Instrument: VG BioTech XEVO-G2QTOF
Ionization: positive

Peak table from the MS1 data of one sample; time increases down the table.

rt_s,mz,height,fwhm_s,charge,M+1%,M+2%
277,853.308,1.3e2,6,-,-,-
277,169.979,2.1e2,10,-,-,-
277,127.038,1.7e2,9,-,-,-
277,147.932,1.4e2,13,-,-,-
277,130.008,2.8e2,22,-,-,-
277,355.103,2.5e2,7,-,-,-
277,303.086,2.0e2,2,-,-,-
277,207.136,1.3e2,2,-,-,-
277,217.157,1.2e2,2,-,-,-
277,471.169,1.2e2,2,-,-,-
278,235.133,2.1e2,9,-,-,-
278,563.193,2.0e2,1,1,51,-
278,187.113,1.7e2,3,-,-,-
278,389.161,1.4e2,3,-,-,-
278,837.327,1.3e2,2,-,-,-
278,211.132,2.4e2,5,-,-,-
278,153.125,1.8e2,2,-,-,-
278,717.314,1.4e2,2,-,-,-
278,591.246,1.2e2,3,-,-,-
278,664.206,1.2e2,4,-,-,-
278,215.108,3.2e2,2,-,-,-
278,423.101,3.0e2,4,-,-,-
278,625.152,2.9e2,2,-,-,-
278,186.957,2.4e2,19,-,-,-
278,223.134,1.5e2,2,-,-,-
278,822.337,1.3e2,3,-,-,-
279,233.119,3.2e2,5,-,-,-
279,589.267,1.5e2,5,-,-,-
279,469.147,3.4e2,2,-,-,-
279,581.206,3.0e2,4,-,-,-
279,236.141,2.7e2,4,-,-,-
279,499.198,1.4e2,5,-,-,-
279,778.248,2.5e2,7,-,-,-
279,604.234,1.9e2,6,-,-,-
279,149.930,1.2e2,5,-,-,-
282,130.965,3.1e2,25,-,-,-
282,102.013,2.0e2,7,-,-,-
282,616.174,1.9e2,3,-,-,-
282,141.959,1.3e2,9,-,-,-
282,806.310,1.2e2,4,-,-,-
282,765.294,3.4e2,4,-,-,-
282,463.114,2.2e2,3,-,-,-
282,171.993,1.3e2,6,-,-,-
283,625.161,2.7e2,7,-,-,-
283,181.119,1.7e2,3,-,-,-
283,199.984,1.4e2,2,-,-,-
283,173.154,2.5e2,3,-,-,-
283,359.156,1.7e2,5,-,-,-
283,99.081,1.5e2,4,-,-,-
283,835.251,1.3e2,5,1,74,-
284,111.021,3.4e2,6,-,-,-
284,529.192,1.6e2,3,-,-,-
284,645.176,1.5e2,4,-,-,-
284,455.196,1.2e2,8,-,-,-
284,636.247,4.2e2,5,-,-,-
284,690.213,2.4e2,2,-,-,-
284,765.274,1.9e2,4,-,-,-
284,765.308,1.7e2,2,-,-,-
284,626.163,1.4e2,3,-,-,-
284,143.107,1.5e2,2,-,-,-
284,529.206,1.3e2,7,-,-,-
284,315.135,1.3e2,3,-,-,-
285,209.153,4.7e2,4,-,-,-
285,877.969,1.7e2,4,-,-,-
285,527.180,3.7e2,4,-,-,-
285,705.232,3.2e2,2,-,-,-
285,821.298,3.0e2,2,-,-,-
285,112.017,2.5e2,2,-,-,-
285,495.167,2.2e2,8,-,-,-
285,644.166,2.1e2,5,-,-,-
285,692.237,2.0e2,4,-,-,-
285,111.020,3.9e2,11,-,-,-
285,133.100,3.3e2,5,-,-,-
285,635.233,2.8e2,2,-,-,-
285,421.186,2.6e2,3,-,-,-
285,836.289,2.5e2,4,-,-,-
285,211.625,2.2e2,2,-,-,-
285,277.619,1.4e2,7,-,-,-
286,169.976,2.5e2,13,-,-,-
286,154.990,2.2e2,8,-,-,-
286,633.213,2.2e2,4,-,-,-
286,739.347,1.2e2,9,-,-,-
286,526.263,2.8e2,6,-,-,-
286,877.982,2.2e2,2,-,-,-
286,821.261,1.8e2,4,-,-,-
286,193.156,1.4e2,2,-,-,-
287,572.265,1.4e2,6,-,-,-
288,836.307,3.7e2,9,1,30,-
288,604.249,2.4e2,7,-,-,-
288,277.116,2.4e2,5,-,-,-
288,1104.417,1.9e2,6,-,-,-
288,630.207,1.7e2,10,-,-,-
288,572.249,1.6e2,8,-,-,-
290,661.258,2.2e2,5,-,-,-
290,130.011,1.9e2,12,-,-,-
290,125.098,1.5e2,10,-,-,-
291,163.037,3.7e2,10,-,-,-
291,449.232,3.2e2,7,-,-,-
291,128.948,2.1e2,15,-,-,-
291,877.770,1.5e2,9,-,-,-
